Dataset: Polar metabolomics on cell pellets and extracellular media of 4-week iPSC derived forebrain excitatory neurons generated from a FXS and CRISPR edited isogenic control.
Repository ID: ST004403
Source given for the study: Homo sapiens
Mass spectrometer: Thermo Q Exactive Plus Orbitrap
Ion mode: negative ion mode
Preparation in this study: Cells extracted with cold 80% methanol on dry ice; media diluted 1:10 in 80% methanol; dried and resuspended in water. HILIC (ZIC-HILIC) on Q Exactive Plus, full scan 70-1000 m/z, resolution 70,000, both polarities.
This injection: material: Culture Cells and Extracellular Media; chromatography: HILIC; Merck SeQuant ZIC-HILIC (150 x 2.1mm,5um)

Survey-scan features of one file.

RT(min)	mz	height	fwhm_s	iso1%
9.11	225.089	8.8e5	3	-
9.11	96.008	7.9e5	12	-
9.11	165.077	7.9e5	12	-
9.11	228.089	7.8e5	3	-
9.11	108.038	7.8e5	14	-
9.13	113.023	1.0e6	7	-
9.23	106.040	1.7e7	4	-
9.23	107.035	9.5e6	9	-
9.23	113.023	2.8e6	6	-
9.23	112.039	1.9e6	23	8
9.23	123.055	1.1e6	7	7
9.25	103.002	8.3e5	6	-
9.25	190.017	7.8e5	14	-
9.28	133.013	1.0e6	12	-
9.32	103.002	1.1e6	4	-
9.35	101.023	8.8e5	16	-
9.35	297.009	7.4e5	29	-
9.37	396.067	1.6e6	19	-
9.37	625.086	7.9e5	20	-
9.40	193.035	8.1e7	26	7
9.42	395.064	1.2e7	19	-
9.42	409.060	5.8e6	24	14
9.42	387.079	3.2e6	23	-
9.42	394.068	2.9e6	20	-
9.42	603.091	8.2e5	19	-
9.44	106.040	5.8e6	12	-
9.44	175.024	2.1e6	24	-
9.44	83.024	1.8e6	4	-
9.44	82.028	8.0e5	12	-
9.47	89.023	1.8e6	23	-
9.47	133.013	1.3e6	9	-
9.47	91.029	1.1e6	7	-
9.47	101.023	1.1e6	14	6
9.49	113.023	4.7e6	22	-
9.61	133.013	1.5e6	23	-
9.61	179.055	1.4e6	14	6
9.71	94.979	5.3e6	4	-
9.73	96.968	1.9e6	12	-
9.76	154.061	2.1e6	49	7
9.83	96.968	2.0e6	38	-
